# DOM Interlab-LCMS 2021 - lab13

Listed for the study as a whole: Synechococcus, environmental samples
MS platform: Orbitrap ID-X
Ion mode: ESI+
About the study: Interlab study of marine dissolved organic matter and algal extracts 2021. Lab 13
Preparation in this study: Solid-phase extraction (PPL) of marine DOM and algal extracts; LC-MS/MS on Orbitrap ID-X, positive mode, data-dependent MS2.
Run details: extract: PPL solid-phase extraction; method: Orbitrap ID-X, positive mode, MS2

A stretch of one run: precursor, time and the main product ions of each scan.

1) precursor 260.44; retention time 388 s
  69.14 : 33
  91.14 : 38
  109.21 : 85
  119.20 : 45
  133.23 : 165
  137.23 : 42
  151.26 : 102
  154.28 : 296
  161.26 : 70
  165.25 : 53
  179.28 : 112
  183.28 : 43
  186.33 : 999
  260.42 : 82
  260.44 : 498
  260.46 : 233

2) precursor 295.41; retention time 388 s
  161.26 : 241
  175.25 : 291
  179.21 : 143
  189.28 : 293
  199.23 : 153
  203.27 : 222
  203.31 : 158
  213.25 : 108
  217.30 : 302
  217.34 : 181
  231.28 : 495
  235.33 : 235
  249.36 : 167
  263.35 : 181
  263.36 : 171
  277.42 : 195
  295.41 : 999
  295.42 : 240
  295.45 : 290
  295.49 : 951

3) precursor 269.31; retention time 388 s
  58.12 : 999
  85.11 : 78
  109.17 : 105
  111.15 : 67
  123.20 : 147
  125.18 : 106
  143.21 : 123
  149.21 : 98
  163.24 : 96
  165.25 : 122
  169.25 : 112
  173.54 : 91
  177.23 : 70
  191.26 : 99
  191.30 : 73
  209.29 : 145
  224.21 : 483
  237.31 : 143
  251.38 : 66
  269.31 : 126

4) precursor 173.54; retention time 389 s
  55.11 : 57
  60.93 : 45
  65.96 : 39
  67.12 : 116
  68.97 : 43
  71.12 : 96
  85.15 : 62
  91.14 : 72
  105.17 : 52
  117.19 : 98
  119.20 : 143
  129.20 : 102
  131.22 : 362
  143.23 : 121
  145.24 : 329
  146.85 : 56
  146.86 : 45
  158.27 : 218
  173.27 : 148
  173.30 : 999
  173.54 : 91

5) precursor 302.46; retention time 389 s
  85.11 : 16
  111.15 : 68
  135.18 : 10
  161.26 : 30
  175.25 : 72
  189.28 : 84
  193.28 : 118
  207.31 : 99
  214.37 : 63
  217.30 : 37
  225.34 : 57
  229.41 : 162
  235.33 : 367
  253.36 : 255
  267.39 : 38
  285.42 : 35
  287.34 : 15
  302.37 : 48
  302.48 : 39
  302.51 : 999

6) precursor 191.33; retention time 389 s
  69.14 : 51
  85.15 : 131
  91.14 : 103
  93.16 : 72
  105.17 : 314
  106.07 : 41
  107.19 : 84
  119.20 : 233
  131.22 : 141
  133.23 : 999
  135.21 : 554
  145.25 : 73
  147.26 : 701
  149.28 : 185
  173.30 : 246
  191.30 : 73
  191.33 : 445

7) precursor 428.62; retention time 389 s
  287.41 : 283
  315.44 : 408
  333.43 : 313
  333.46 : 419
  347.49 : 357
  361.49 : 485
  365.49 : 290
  375.52 : 449
  379.48 : 335
  379.52 : 432
  393.51 : 449
  393.54 : 999
  411.54 : 371
  411.57 : 639
  428.58 : 255
  428.62 : 301
  428.67 : 160

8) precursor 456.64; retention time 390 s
  331.41 : 145
  345.48 : 420
  363.47 : 330
  363.50 : 470
  373.50 : 384
  377.50 : 337
  377.53 : 300
  391.49 : 360
  391.53 : 556
  395.53 : 308
  405.56 : 580
  409.52 : 407
  409.55 : 398
  423.55 : 611
  423.58 : 999
  441.58 : 314
  441.61 : 544

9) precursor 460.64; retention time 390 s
  305.40 : 249
  319.43 : 290
  347.46 : 338
  365.48 : 468
  375.48 : 270
  375.52 : 259
  379.51 : 382
  393.51 : 624
  393.54 : 232
  397.54 : 321
  407.54 : 405
  407.57 : 456
  411.54 : 447
  425.57 : 999
  425.60 : 425
  443.59 : 365
  460.66 : 221
  460.69 : 477
  460.73 : 327

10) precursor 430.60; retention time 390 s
  289.39 : 223
  303.42 : 224
  317.42 : 310
  317.45 : 240
  335.44 : 440
  349.47 : 355
  353.47 : 317
  363.47 : 478
  363.50 : 259
  367.50 : 461
  377.50 : 306
  377.53 : 339
  381.50 : 497
  395.53 : 999
  395.56 : 455
  413.55 : 552
  430.65 : 411
  430.69 : 459

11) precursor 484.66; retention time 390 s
  173.54 : 365
  371.48 : 431
  371.52 : 380
  389.51 : 535
  389.55 : 425
  403.54 : 374
  403.57 : 340
  417.53 : 527
  417.57 : 491
  421.57 : 338
  431.56 : 377
  431.60 : 574
  435.56 : 557
  449.59 : 902
  449.63 : 999
  467.62 : 554
  467.66 : 522
  484.66 : 315
  484.70 : 639

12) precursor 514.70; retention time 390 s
  373.50 : 300
  387.49 : 311
  401.52 : 278
  415.55 : 295
  419.55 : 481
  429.58 : 303
  433.58 : 281
  447.57 : 476
  447.61 : 377
  451.61 : 419
  461.60 : 491
  461.64 : 498
  461.68 : 173
  465.60 : 452
  465.64 : 298
  479.63 : 999
  479.67 : 633
  480.63 : 398
  480.67 : 220
  496.71 : 146
  497.66 : 447
  497.69 : 325
  498.66 : 318
  514.70 : 137
  514.74 : 357
  514.78 : 209

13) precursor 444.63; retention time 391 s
  303.42 : 234
  317.42 : 225
  331.45 : 343
  335.44 : 223
  349.47 : 491
  359.47 : 292
  363.50 : 303
  377.50 : 480
  381.53 : 317
  391.53 : 491
  391.56 : 250
  395.53 : 498
  409.52 : 255
  409.56 : 999
  409.59 : 282
  427.58 : 510
  444.68 : 508
  444.72 : 126

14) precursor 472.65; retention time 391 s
  359.47 : 392
  359.51 : 395
  373.46 : 154
  377.50 : 508
  387.53 : 342
  391.53 : 468
  395.53 : 347
  405.52 : 623
  405.56 : 430
  409.56 : 426
  419.55 : 445
  419.59 : 527
  423.55 : 652
  437.58 : 999
  437.61 : 817
  455.61 : 511
  455.64 : 361
  472.68 : 282
  472.71 : 580

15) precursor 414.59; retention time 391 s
  259.35 : 278
  273.38 : 341
  287.38 : 267
  301.41 : 396
  319.40 : 133
  319.43 : 598
  333.46 : 419
  337.46 : 366
  347.37 : 186
  347.46 : 488
  351.49 : 391
  361.49 : 454
  365.45 : 194
  365.49 : 564
  379.51 : 999
  379.55 : 330
  383.43 : 152
  397.54 : 769
  414.59 : 453
  414.64 : 315

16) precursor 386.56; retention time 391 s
  88.13 : 374
  203.31 : 364
  231.29 : 206
  231.33 : 363
  273.38 : 433
  291.41 : 629
  305.44 : 392
  319.43 : 471
  323.43 : 396
  333.46 : 433
  337.46 : 539
  351.46 : 369
  351.49 : 964
  354.54 : 549
  369.48 : 460
  369.52 : 597
  386.62 : 999
  386.65 : 360

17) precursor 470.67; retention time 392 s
  343.46 : 270
  357.49 : 318
  375.48 : 301
  375.52 : 359
  389.55 : 373
  403.54 : 597
  407.54 : 269
  417.57 : 514
  421.53 : 343
  421.57 : 496
  435.56 : 472
  435.60 : 999
  435.63 : 291
  436.60 : 342
  453.59 : 358
  453.63 : 641
  453.66 : 134
  470.67 : 354
  470.71 : 199

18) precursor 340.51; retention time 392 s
  74.10 : 93
  80.13 : 143
  95.18 : 254
  119.20 : 127
  133.23 : 142
  161.26 : 132
  175.29 : 296
  202.32 : 174
  203.31 : 270
  207.34 : 153
  234.38 : 147
  262.40 : 156
  294.46 : 640
  308.42 : 135
  308.45 : 125
  340.48 : 123
  340.51 : 999

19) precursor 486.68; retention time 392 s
  375.48 : 309
  375.52 : 415
  389.51 : 311
  393.51 : 447
  393.54 : 323
  403.54 : 382
  407.50 : 178
  407.54 : 343
  421.53 : 526
  421.57 : 592
  425.57 : 409
  435.60 : 643
  439.56 : 423
  439.59 : 419
  453.59 : 697
  453.62 : 999
  453.66 : 173
  471.62 : 344
  471.65 : 439

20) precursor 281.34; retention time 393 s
  60.14 : 126
  97.20 : 44
  107.19 : 35
  125.22 : 45
  143.21 : 148
  147.23 : 27
  161.26 : 23
  175.25 : 28
  203.31 : 31
  221.30 : 40
  221.34 : 24
  222.21 : 999
  223.22 : 33
  263.39 : 25
  281.34 : 196
  281.38 : 42
  281.42 : 32
  281.47 : 23
  281.48 : 70

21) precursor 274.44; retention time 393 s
  101.16 : 482
  111.15 : 322
  111.19 : 476
  113.17 : 999
  147.26 : 179
  151.26 : 263
  169.29 : 241
  175.29 : 280
  193.31 : 817
  211.34 : 494
  221.34 : 485
  239.36 : 884
  257.39 : 537
  274.44 : 163
  274.45 : 218
  274.49 : 197

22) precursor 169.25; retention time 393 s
  55.07 : 126
  55.11 : 49
  57.09 : 86
  67.12 : 138
  79.13 : 93
  81.11 : 24
  81.15 : 360
  83.13 : 77
  91.14 : 80
  93.16 : 56
  95.14 : 130
  95.18 : 492
  99.18 : 58
  109.17 : 258
  123.20 : 353
  137.20 : 93
  141.23 : 999
  169.25 : 175

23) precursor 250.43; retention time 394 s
  59.11 : 16
  150.20 : 17
  163.27 : 17
  163.30 : 20
  177.23 : 9
  190.19 : 11
  190.27 : 24
  190.35 : 125
  191.26 : 21
  193.30 : 16
  204.38 : 121
  218.30 : 21
  218.37 : 130
  232.40 : 102
  250.32 : 26
  250.36 : 23
  250.39 : 40
  250.43 : 999

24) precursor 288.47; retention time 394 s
  81.15 : 38
  88.13 : 999
  123.24 : 96
  125.22 : 38
  133.23 : 54
  169.29 : 104
  170.23 : 57
  187.32 : 232
  196.33 : 98
  201.35 : 68
  202.29 : 48
  207.31 : 39
  228.39 : 126
  239.33 : 44
  288.47 : 251
  288.48 : 260

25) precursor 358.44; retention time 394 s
  146.22 : 135
  158.23 : 999
  159.24 : 268
  201.17 : 55
  218.31 : 142
  225.20 : 37
  225.21 : 65
  231.21 : 180
  231.29 : 36
  239.23 : 230
  240.23 : 31
  263.35 : 93
  267.25 : 128
  281.38 : 73
  291.41 : 77
  295.41 : 98
  299.31 : 455
  300.31 : 70
  309.40 : 103
  323.43 : 169
  323.47 : 150
  341.46 : 140
  341.50 : 89
  358.44 : 195
  358.56 : 414
  358.59 : 223
  358.61 : 73

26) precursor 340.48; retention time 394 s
  74.10 : 79
  80.13 : 136
  95.18 : 209
  119.20 : 80
  133.23 : 92
  161.26 : 127
  166.25 : 88
  175.29 : 263
  202.32 : 162
  203.31 : 248
  207.34 : 153
  234.38 : 129
  262.40 : 152
  280.43 : 81
  294.46 : 593
  308.45 : 116
  340.51 : 999

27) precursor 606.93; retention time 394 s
  86.18 : 32
  87.13 : 70
  89.15 : 93
  95.14 : 31
  103.14 : 522
  103.18 : 32
  117.17 : 999
  118.18 : 49
  125.18 : 32
  127.16 : 32
  133.22 : 57
  147.21 : 67
  161.24 : 108
  173.55 : 35
  180.28 : 39
  191.28 : 35
  235.35 : 37
  293.48 : 39
  539.66 : 21
  539.71 : 30
  589.78 : 60
  589.89 : 44
  590.90 : 20
  606.82 : 30
  606.86 : 33
  606.89 : 47
  606.93 : 333

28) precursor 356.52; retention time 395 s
  158.23 : 999
  159.24 : 269
  199.17 : 51
  218.31 : 117
  219.32 : 67
  223.20 : 40
  229.21 : 163
  237.23 : 259
  247.34 : 131
  261.37 : 104
  265.25 : 136
  275.40 : 70
  279.40 : 84
  293.43 : 82
  297.31 : 483
  298.31 : 71
  303.42 : 77
  307.42 : 99
  321.45 : 174
  339.48 : 163
  356.44 : 222
  356.52 : 86
  356.58 : 128
  356.60 : 119

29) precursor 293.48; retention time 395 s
  86.18 : 736
  120.20 : 999
  138.23 : 62
  146.26 : 206
  173.27 : 55
  173.54 : 49
  180.28 : 623
  233.32 : 50
  233.35 : 62
  233.40 : 72
  234.34 : 48
  262.33 : 37
  262.37 : 71
  276.40 : 55
  293.44 : 102
  293.48 : 173
  293.52 : 65

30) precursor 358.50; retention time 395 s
  146.22 : 329
  158.23 : 999
  159.24 : 318
  201.17 : 49
  218.31 : 117
  225.21 : 151
  231.21 : 170
  239.23 : 234
  263.35 : 133
  263.39 : 106
  267.25 : 126
  281.38 : 120
  291.41 : 109
  295.41 : 122
  299.31 : 431
  299.32 : 85
  300.31 : 61
  309.40 : 139
  323.43 : 190
  323.47 : 168
  341.46 : 119
  358.44 : 170
  358.56 : 457
  358.59 : 340
  358.62 : 165

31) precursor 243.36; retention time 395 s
  55.07 : 80
  79.13 : 73
  85.11 : 26
  95.14 : 98
  105.17 : 110
  109.17 : 77
  111.15 : 129
  115.15 : 23
  119.20 : 155
  123.17 : 33
  123.20 : 183
  135.18 : 24
  137.23 : 123
  147.23 : 427
  151.19 : 23
  151.23 : 451
  165.25 : 999
  169.25 : 405
  175.25 : 124
  183.28 : 301
  193.28 : 685
  211.31 : 672

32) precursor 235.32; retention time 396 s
  119.20 : 11
  147.19 : 10
  147.23 : 19
  161.22 : 10
  161.26 : 13
  175.25 : 18
  175.29 : 12
  193.29 : 20
  203.24 : 16
  206.29 : 168
  207.30 : 221
  235.29 : 6
  235.32 : 999
  235.34 : 19
  235.37 : 18
  235.41 : 15

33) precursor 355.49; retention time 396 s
  158.23 : 999
  159.24 : 374
  189.28 : 160
  199.17 : 92
  217.30 : 222
  218.31 : 171
  229.21 : 231
  231.33 : 170
  233.35 : 143
  237.23 : 258
  261.37 : 154
  263.35 : 142
  265.25 : 190
  277.38 : 160
  297.31 : 572
  321.45 : 347
  324.43 : 147
  338.46 : 166
  338.50 : 142
  339.48 : 261
  355.58 : 162

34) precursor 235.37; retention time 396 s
  67.09 : 4
  101.16 : 11
  119.20 : 14
  123.17 : 5
  133.23 : 15
  147.19 : 9
  147.23 : 18
  161.18 : 4
  161.22 : 11
  161.26 : 12
  173.54 : 14
  175.21 : 5
  175.25 : 35
  175.29 : 18
  193.29 : 25
  203.24 : 14
  206.29 : 165
  207.30 : 196
  235.29 : 8
  235.30 : 6
  235.32 : 999
  235.34 : 16
  235.37 : 15
  235.41 : 12

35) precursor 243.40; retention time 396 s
  55.07 : 58
  71.12 : 67
  95.14 : 101
  105.17 : 87
  109.17 : 79
  111.15 : 140
  115.15 : 31
  119.20 : 129
  123.17 : 28
  123.20 : 175
  135.18 : 29
  137.23 : 89
  147.23 : 425
  151.19 : 28
  151.23 : 311
  165.25 : 999
  169.25 : 305
  175.25 : 106
  183.28 : 275
  193.28 : 578
  211.31 : 566

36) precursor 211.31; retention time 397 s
  55.07 : 159
  83.13 : 153
  91.14 : 108
  95.14 : 175
  105.17 : 134
  109.17 : 112
  111.15 : 244
  119.20 : 200
  123.17 : 34
  123.20 : 154
  137.23 : 118
  147.23 : 346
  151.23 : 365
  165.25 : 999
  175.25 : 100
  183.28 : 121
  193.28 : 546
  211.31 : 182

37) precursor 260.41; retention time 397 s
  111.15 : 74
  119.20 : 55
  147.23 : 205
  151.23 : 105
  165.25 : 570
  168.24 : 99
  169.25 : 71
  175.25 : 96
  183.28 : 234
  193.28 : 471
  207.34 : 77
  211.31 : 999
  228.36 : 109
  243.36 : 57
  260.42 : 107
  260.46 : 147

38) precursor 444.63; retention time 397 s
  117.17 : 999
  161.24 : 107
  289.39 : 90
  303.42 : 76
  317.42 : 86
  331.45 : 149
  349.47 : 162
  363.50 : 102
  367.50 : 72
  377.50 : 153
  381.53 : 88
  391.53 : 147
  395.53 : 175
  409.55 : 295
  409.59 : 86
  427.58 : 157
  444.68 : 202
  444.71 : 43

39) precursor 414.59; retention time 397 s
  289.36 : 143
  303.42 : 482
  321.42 : 458
  321.45 : 397
  331.45 : 337
  335.44 : 349
  335.48 : 399
  349.44 : 366
  349.47 : 590
  353.47 : 381
  363.50 : 502
  367.47 : 316
  367.50 : 475
  381.50 : 646
  381.53 : 999
  399.52 : 449
  399.56 : 436

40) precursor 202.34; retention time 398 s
  55.07 : 25
  57.09 : 382
  79.13 : 117
  93.16 : 192
  95.14 : 70
  105.17 : 143
  107.19 : 375
  121.22 : 185
  131.22 : 58
  149.24 : 771
  167.27 : 999
  170.20 : 23
  170.29 : 57
  173.54 : 75
  173.55 : 71
  185.30 : 432
  202.29 : 206
  202.36 : 58
